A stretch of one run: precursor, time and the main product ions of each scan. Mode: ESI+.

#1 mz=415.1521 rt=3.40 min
(142.939,999),
(415.156,227),
(413.141,149),
(293.136,138),
(122.033,111),
(382.097,103),
(139.112,92),
(143.933,81),
(214.179,81),
(260.872,73),
(142.896,68),
(320.060,68),
(215.080,57),
(144.924,54),
(210.910,54),
(168.146,51)

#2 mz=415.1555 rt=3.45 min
(142.937,999),
(415.155,108),
(227.129,85),
(274.221,73),
(358.235,72),
(378.301,65),
(303.136,63),
(288.127,58),
(160.952,57),
(312.955,55),
(370.981,52),
(238.153,50),
(256.172,50),
(354.840,50),
(144.942,48),
(201.163,48),
(241.182,48),
(178.163,47),
(121.105,45),
(149.133,45),
(363.995,45),
(254.033,43),
(413.303,43),
(339.248,42),
(384.407,40)

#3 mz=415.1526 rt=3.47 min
(142.938,999),
(415.153,357),
(199.153,104),
(353.182,89),
(105.066,82),
(132.099,82),
(335.216,82),
(274.226,74),
(392.978,74),
(162.050,69),
(267.032,69),
(142.907,67),
(177.161,63),
(354.181,63),
(328.951,56),
(217.183,52),
(399.213,52),
(224.112,50),
(396.283,45),
(164.151,41)

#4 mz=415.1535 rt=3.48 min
(142.937,999),
(415.149,225),
(267.116,105),
(330.833,95),
(207.091,88),
(378.079,86),
(311.280,76),
(191.147,74),
(268.927,74),
(362.267,72),
(321.232,63),
(413.118,63),
(109.103,61),
(278.892,59),
(319.938,59),
(202.169,57),
(354.067,48),
(143.942,46),
(144.932,46),
(387.315,46),
(333.022,44),
(409.062,44),
(268.806,42),
(279.084,42),
(243.173,40)

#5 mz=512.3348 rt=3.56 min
(512.339,999),
(184.076,205),
(494.334,152),
(415.306,145),
(323.919,142),
(332.959,136),
(454.030,136),
(413.910,126),
(160.118,123),
(76.035,120),
(411.131,120),
(224.992,111),
(371.983,107),
(435.265,107),
(135.115,101),
(504.102,101),
(85.065,98),
(419.009,98),
(340.229,95),
(190.949,92),
(312.259,92),
(365.179,89),
(414.298,82),
(467.110,82),
(487.011,82),
(322.246,79),
(339.098,79),
(339.149,79),
(467.509,79),
(495.318,79),
(227.178,76),
(251.059,73),
(445.206,73),
(477.168,73),
(104.109,70),
(142.939,70)

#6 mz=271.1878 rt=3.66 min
(271.188,999),
(195.133,118),
(153.093,47),
(254.161,45),
(267.108,44),
(253.181,40),
(264.987,40),
(154.848,33)

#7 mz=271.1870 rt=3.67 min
(252.199,999),
(256.264,969),
(255.161,408),
(133.989,387),
(242.927,367),
(253.212,357),
(266.081,326),
(118.989,285),
(165.002,234),
(236.173,234),
(121.100,194)

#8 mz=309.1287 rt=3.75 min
(309.131,999),
(289.180,94),
(221.937,87),
(259.130,87),
(241.073,82),
(275.195,73),
(151.077,62),
(307.179,60),
(269.143,37)

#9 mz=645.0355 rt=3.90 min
(351.212,999),
(216.104,821),
(583.065,767),
(299.135,678),
(300.917,678),
(444.695,678),
(542.310,642),
(494.943,625),
(354.186,607),
(523.001,607),
(385.937,589),
(482.652,571),
(186.908,535),
(193.050,535),
(527.211,535),
(393.170,500),
(492.754,500),
(396.893,482),
(511.298,482),
(439.270,464),
(334.970,446),
(132.986,428),
(491.082,428),
(492.882,428),
(493.058,410),
(528.200,393),
(529.325,375),
(386.846,357),
(542.713,357),
(351.145,339),
(416.152,339),
(628.105,339),
(641.283,339),
(335.110,321),
(559.003,321),
(450.969,286)

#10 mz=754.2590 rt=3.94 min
(584.265,999),
(585.271,464),
(450.116,396),
(299.137,328),
(736.256,231),
(468.120,165),
(300.141,163),
(737.245,106),
(318.092,101),
(596.855,101),
(714.572,97),
(730.939,97),
(754.248,97),
(136.046,95),
(462.752,88),
(436.178,86),
(602.841,84),
(284.111,79),
(342.175,79),
(227.116,75),
(370.828,75),
(584.953,75),
(561.145,73),
(451.146,70),
(456.127,70),
(585.218,70),
(374.999,68),
(584.903,68),
(118.918,64),
(280.219,64),
(395.048,64),
(448.993,64),
(588.958,64),
(624.223,64),
(691.018,64),
(387.081,62)

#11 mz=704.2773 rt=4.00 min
(644.009,999),
(645.010,325),
(299.149,186),
(618.241,161),
(437.193,144),
(554.020,121),
(572.067,116),
(372.871,110),
(378.975,110),
(287.142,102),
(470.866,99),
(267.940,96),
(418.161,96),
(499.324,96),
(641.370,96),
(509.850,93),
(419.142,90),
(522.251,90),
(552.227,90),
(638.957,90),
(649.066,90),
(659.127,90),
(527.363,87),
(287.114,79),
(569.068,79),
(382.842,76),
(601.684,73),
(644.086,71),
(529.208,68),
(686.377,68),
(528.274,65),
(551.052,65),
(135.004,62),
(627.132,62),
(331.110,59),
(643.931,59)

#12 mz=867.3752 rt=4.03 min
(453.168,999),
(454.167,330),
(455.155,134),
(437.189,49),
(453.104,49),
(456.192,45),
(218.061,43),
(828.093,41),
(590.823,40),
(658.273,40)

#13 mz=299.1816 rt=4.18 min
(299.181,999),
(97.104,117),
(250.938,89),
(234.233,86),
(239.233,80),
(243.204,73),
(198.855,60),
(82.024,49),
(272.136,49),
(271.152,44)

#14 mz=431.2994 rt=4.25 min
(431.298,999),
(247.165,103),
(347.006,98),
(393.287,98),
(264.134,92),
(396.992,86),
(292.159,83),
(312.880,80),
(379.931,77),
(391.106,75),
(80.944,72),
(285.097,69),
(144.096,66),
(349.848,66),
(409.159,57),
(389.210,49),
(254.817,46)

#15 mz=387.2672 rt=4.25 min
(385.391,999),
(347.250,826),
(334.226,768),
(297.222,692),
(255.124,577),
(251.237,538),
(351.061,538),
(344.825,461),
(80.946,403),
(332.235,403),
(229.919,384),
(367.125,384),
(384.656,384),
(311.232,365),
(344.361,346),
(363.203,346)

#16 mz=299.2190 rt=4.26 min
(299.220,999),
(200.038,44),
(232.121,43),
(282.279,40),
(297.001,36),
(203.021,35),
(269.171,35),
(87.986,32),
(155.105,32),
(165.129,30),
(235.838,29),
(281.253,28)

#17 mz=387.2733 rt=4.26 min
(387.276,999),
(315.065,108),
(329.809,97),
(385.268,90),
(121.062,87),
(348.127,87),
(205.029,84),
(220.969,84),
(156.994,82),
(350.919,82),
(90.977,71),
(325.147,61),
(228.204,55),
(373.108,53),
(239.065,47)

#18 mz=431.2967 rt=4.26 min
(431.301,999),
(386.017,141),
(223.049,129),
(245.031,126),
(304.835,120),
(252.814,108),
(386.872,108),
(132.986,101),
(367.182,98),
(387.205,86),
(303.154,83),
(333.191,83),
(256.966,77),
(385.142,74),
(247.209,71),
(380.906,71),
(367.265,58),
(373.235,58),
(125.015,52),
(369.267,52),
(395.315,49)

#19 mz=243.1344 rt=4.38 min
(243.133,999),
(207.215,121),
(123.118,86)

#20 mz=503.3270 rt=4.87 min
(283.194,999),
(501.305,517),
(400.024,366),
(329.281,309),
(501.336,295),
(441.876,280),
(225.095,259),
(313.218,230),
(260.842,223),
(367.215,223),
(483.301,223),
(289.216,216),
(321.246,208),
(445.845,208),
(319.224,187),
(161.120,180),
(189.164,180),
(413.237,180),
(286.327,172),
(423.197,172),
(444.292,172),
(479.268,172),
(492.031,165),
(347.140,158),
(387.247,158),
(227.899,151),
(501.392,151),
(273.260,144),
(273.220,137),
(461.307,137),
(278.134,129),
(427.197,122)

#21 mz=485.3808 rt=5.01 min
(449.361,999),
(423.353,840),
(483.309,744),
(432.352,649),
(409.290,595),
(163.108,585),
(170.996,542),
(175.152,542),
(123.115,478),
(169.054,478),
(165.167,457),
(319.258,436),
(360.337,436),
(405.337,425),
(80.952,415),
(433.354,383),
(471.350,383),
(215.158,372),
(308.230,372),
(135.119,351),
(167.103,351),
(210.887,351),
(235.245,351),
(286.987,351),
(465.380,351),
(82.945,340),
(281.217,340),
(337.965,340),
(471.384,340),
(227.031,330),
(258.235,330),
(320.228,330),
(456.235,330),
(152.117,319),
(307.848,319),
(243.202,308)

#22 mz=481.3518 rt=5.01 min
(481.348,999),
(479.368,269),
(479.326,243),
(339.255,120),
(337.240,104),
(423.346,102),
(301.009,96),
(465.363,87),
(339.311,84),
(360.228,82),
(429.338,82),
(291.220,80),
(407.381,74),
(263.233,69),
(295.217,69),
(301.208,67),
(478.265,62),
(405.274,60),
(283.189,58),
(413.334,58),
(449.360,58),
(221.226,56),
(250.910,56),
(332.923,56),
(161.124,54),
(155.069,53),
(279.187,53),
(405.341,53),
(447.335,53),
(460.351,53),
(209.149,51),
(303.219,51),
(343.258,51),
(345.693,49),
(425.291,49),
(394.709,45)

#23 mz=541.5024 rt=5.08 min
(541.501,999),
(487.411,107),
(223.185,95),
(178.970,91),
(499.372,87),
(267.253,85),
(433.179,81),
(485.134,77),
(501.194,77),
(161.137,75),
(364.248,75),
(383.187,75),
(453.844,75),
(337.203,73),
(499.291,73),
(381.289,71),
(459.229,71),
(345.245,69),
(349.137,69),
(401.191,69),
(169.099,67),
(282.276,67),
(256.270,65),
(311.298,65),
(539.255,65),
(189.169,63),
(222.160,63),
(256.823,63),
(361.158,63),
(307.108,61),
(490.068,61),
(332.263,57),
(356.338,57),
(395.164,57),
(509.267,57),
(318.936,54)

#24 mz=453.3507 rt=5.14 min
(389.344,999),
(417.343,253),
(399.327,229),
(451.292,196),
(293.280,180),
(435.355,171),
(390.357,162),
(415.376,153),
(267.128,147),
(405.353,147),
(408.358,147),
(387.357,144),
(292.266,138),
(391.355,135),
(107.081,132),
(379.396,132),
(307.269,123),
(290.204,105),
(421.204,105),
(131.085,102),
(150.132,102),
(209.158,102),
(219.175,102),
(333.276,102),
(173.141,99),
(300.243,99),
(419.339,96),
(303.241,93),
(371.331,93),
(383.179,90),
(165.047,84),
(227.180,84),
(391.317,84),
(405.205,84),
(406.390,84),
(283.069,78)

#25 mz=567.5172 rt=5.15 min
(567.519,999),
(565.563,263),
(192.996,183),
(285.856,169),
(528.288,152),
(312.871,116),
(309.266,100),
(366.249,100),
(329.162,97),
(375.202,97),
(297.230,94),
(442.038,94),
(319.251,91),
(550.456,91),
(385.272,89),
(523.351,89),
(549.452,89),
(255.100,86),
(299.305,86),
(123.118,83),
(310.332,83),
(524.289,83),
(213.009,80),
(237.217,80),
(297.193,80),
(372.165,80),
(187.051,77),
(310.300,77),
(187.105,75),
(235.016,75),
(315.231,75),
(348.179,75),
(393.195,75),
(549.868,75),
(565.394,75),
(373.205,72)

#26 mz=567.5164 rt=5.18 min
(567.514,999),
(310.305,306),
(549.510,273),
(311.310,270),
(249.184,218),
(373.196,205),
(135.121,160),
(403.282,160),
(507.294,130),
(485.264,127),
(551.528,127),
(311.141,124),
(405.173,124),
(526.338,124),
(531.228,124),
(533.324,124),
(194.986,120),
(405.285,120),
(109.099,117),
(193.087,117),
(281.162,117),
(417.267,111),
(489.230,111),
(176.076,107),
(239.039,107),
(327.350,107),
(535.342,107),
(389.981,104),
(500.304,104),
(551.464,104),
(253.173,101),
(256.961,101),
(298.358,101),
(313.150,101),
(547.440,101),
(565.564,101)

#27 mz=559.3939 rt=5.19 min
(559.399,999),
(557.383,211),
(521.291,99),
(344.062,95),
(497.207,93),
(283.131,87),
(335.229,85),
(324.255,73),
(479.256,73),
(518.271,73),
(531.816,73),
(258.115,70),
(556.379,68),
(556.485,66),
(487.290,64),
(557.220,64),
(543.404,62),
(491.365,56),
(158.908,54),
(504.800,54),
(239.252,52),
(292.086,50),
(337.237,50),
(488.169,48),
(506.431,48),
(521.447,48),
(305.242,46),
(339.246,46),
(414.325,46),
(505.428,46),
(527.395,46),
(537.243,46),
(189.166,44),
(264.270,44),
(141.020,42),
(459.415,42)

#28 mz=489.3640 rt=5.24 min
(489.357,999),
(473.370,305),
(487.363,218),
(339.266,147),
(245.142,130),
(327.238,110),
(320.256,104),
(363.265,104),
(337.211,99),
(139.110,97),
(357.282,93),
(445.368,91),
(343.266,89),
(317.257,84),
(145.098,82),
(326.793,82),
(410.121,82),
(411.347,82),
(223.169,80),
(111.103,78),
(387.172,78),
(253.193,76),
(253.252,76),
(263.198,76),
(171.135,74),
(211.090,74),
(212.094,74),
(227.178,74),
(250.178,74),
(325.245,74),
(469.334,74),
(234.229,71),
(259.207,71),
(337.256,71),
(343.231,71),
(439.852,71)

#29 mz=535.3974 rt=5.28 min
(535.400,999),
(339.248,555),
(533.388,358),
(341.257,109),
(340.254,100),
(283.186,96),
(379.282,87),
(256.168,83),
(485.398,72),
(251.194,68),
(363.262,60),
(501.401,60),
(219.137,54),
(274.269,54),
(336.153,54),
(177.129,53),
(86.094,50),
(153.125,48),
(185.009,48),
(347.298,47),
(531.478,47),
(205.150,46),
(249.230,46),
(522.813,46),
(255.158,45),
(474.292,45),
(133.101,43),
(169.098,43),
(517.384,42),
(405.366,41),
(519.420,41),
(239.237,40),
(275.269,40),
(491.435,40),
(223.108,39),
(284.183,39)

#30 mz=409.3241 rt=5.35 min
(409.328,999),
(289.131,120),
(211.081,87),
(373.280,85),
(83.084,81),
(389.331,76),
(121.083,71),
(407.165,71),
(131.082,67),
(195.120,64),
(154.998,55),
(169.120,53),
(347.324,46)

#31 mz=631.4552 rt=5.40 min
(631.451,999),
(629.446,305),
(578.353,128),
(606.341,114),
(595.343,105),
(428.196,103),
(239.067,101),
(332.162,94),
(397.112,94),
(491.388,92),
(551.344,92),
(596.343,92),
(125.099,90),
(354.233,90),
(363.172,90),
(268.141,87),
(403.229,83),
(262.231,81),
(324.733,81),
(154.053,78),
(513.360,78),
(492.365,76),
(469.326,74),
(433.327,72),
(463.384,72),
(485.319,72),
(533.314,72),
(215.134,69),
(613.290,69),
(614.313,69),
(109.100,67),
(319.133,67),
(429.118,67),
(312.104,65),
(353.228,65),
(521.362,65)

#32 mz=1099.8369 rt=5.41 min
(561.411,999),
(562.413,264),
(563.430,260),
(633.466,91),
(559.388,71),
(635.440,67),
(631.447,55),
(503.401,51),
(564.427,40)

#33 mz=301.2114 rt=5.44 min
(301.212,999),
(258.251,290),
(257.243,129),
(276.254,97),
(244.125,62),
(218.863,61),
(256.122,50),
(113.017,49),
(85.111,47),
(164.150,47),
(243.832,47),
(121.085,44),
(244.883,44),
(198.995,42),
(259.249,41),
(243.805,38),
(254.872,36),
(282.216,35),
(263.242,27),
(260.251,24)

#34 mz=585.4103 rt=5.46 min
(361.232,999),
(585.411,639),
(362.238,216),
(583.398,171),
(337.238,77),
(285.136,53),
(583.249,50),
(327.226,47),
(300.143,45)

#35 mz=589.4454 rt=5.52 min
(589.444,999),
(587.548,895),
(587.430,315),
(339.252,126),
(586.413,115),
(362.235,108),
(557.460,83),
(361.230,72),
(573.455,57),
(575.470,57),
(587.497,51),
(341.253,46),
(201.161,44),
(373.325,41),
(153.056,40),
(280.233,40),
(337.234,40),
(338.246,37),
(305.251,36),
(389.350,36),
(495.298,36),
(555.431,36),
(571.445,36)

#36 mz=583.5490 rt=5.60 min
(583.552,999),
(361.236,596),
(299.142,304),
(149.136,253),
(565.542,219),
(580.493,214),
(548.432,206),
(85.060,201),
(515.221,176),
(581.431,171),
(580.255,167),
(297.120,163),
(123.041,154),
(305.167,154),
(123.115,150),
(300.147,146),
(457.329,146),
(333.202,137),
(281.246,133),
(541.092,133),
(544.436,133),
(566.427,129),
(491.365,124),
(541.234,124),
(564.750,124),
(250.223,120),
(382.293,116),
(545.449,116),
(413.045,111),
(545.365,111),
(550.436,111),
(140.067,107),
(317.001,107),
(315.229,103),
(435.289,103),
(465.155,103)

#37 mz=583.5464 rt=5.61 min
(583.549,999),
(299.138,782),
(361.241,565),
(581.330,456),
(343.333,376),
(552.407,340),
(265.219,311),
(300.136,297),
(564.520,290),
(125.095,282),
(263.237,282),
(580.419,282),
(405.235,275),
(487.408,268),
(80.946,261),
(173.117,261),
(175.113,261),
(301.136,261),
(505.387,261),
(293.208,253),
(245.009,239),
(569.246,239),
(149.133,232),
(262.230,232),
(282.262,232),
(557.748,232),
(567.399,232),
(269.185,224),
(494.325,224),
(287.156,210),
(378.279,210),
(579.339,210),
(471.295,203),
(529.472,203),
(580.504,203),
(310.250,195)

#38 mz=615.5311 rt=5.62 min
(337.234,999),
(613.442,722),
(299.267,269),
(577.339,186),
(339.250,155),
(245.231,138),
(334.206,134),
(335.206,134),
(285.148,114),
(362.237,110),
(612.403,107),
(121.098,102),
(233.184,100),
(155.099,98),
(580.448,98),
(353.196,95),
(361.208,95),
(165.167,93),
(125.131,88),
(612.121,88),
(613.286,88),
(107.967,86),
(180.151,86),
(281.249,86),
(337.171,86),
(449.345,86),
(513.323,83),
(566.469,83),
(107.088,81),
(471.305,81),
(476.338,81),
(539.320,81),
(553.381,81),
(336.222,79),
(461.387,79),
(176.122,76)

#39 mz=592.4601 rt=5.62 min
(589.445,999),
(592.467,729),
(339.252,411),
(590.454,384),
(575.464,266),
(557.450,252),
(577.480,244),
(559.469,228),
(311.222,213),
(576.465,188),
(167.108,147),
(589.543,139),
(589.372,128),
(433.370,116),
(295.227,114),
(297.211,112),
(405.332,112),
(159.118,109),
(187.135,109),
(293.248,109),
(357.246,109),
(113.097,107),
(463.390,101),
(258.320,96),
(433.324,94),
(449.370,94),
(125.071,92),
(315.200,92),
(573.460,90),
(168.109,89),
(277.220,89),
(389.343,89),
(404.363,89),
(149.131,85),
(173.131,85),
(201.162,83)

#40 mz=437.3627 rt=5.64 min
(437.359,999),
(407.315,105),
(292.116,88),
(133.100,81),
(297.018,78),
(119.083,76),
(279.083,76),
(219.206,73),
(404.358,73),
(86.097,71),
(303.127,71),
(344.777,71),
(221.081,69),
(304.124,66),
(419.343,66),
(421.371,64),
(402.350,61),
(291.161,59),
(417.307,59),
(162.906,56),
(435.369,56),
(245.242,44)

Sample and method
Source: Homo sapiens
Mass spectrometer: maXis
Study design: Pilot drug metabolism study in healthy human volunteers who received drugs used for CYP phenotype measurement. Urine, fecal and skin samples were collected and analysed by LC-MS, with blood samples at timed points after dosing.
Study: DrugMetabolism
MassIVE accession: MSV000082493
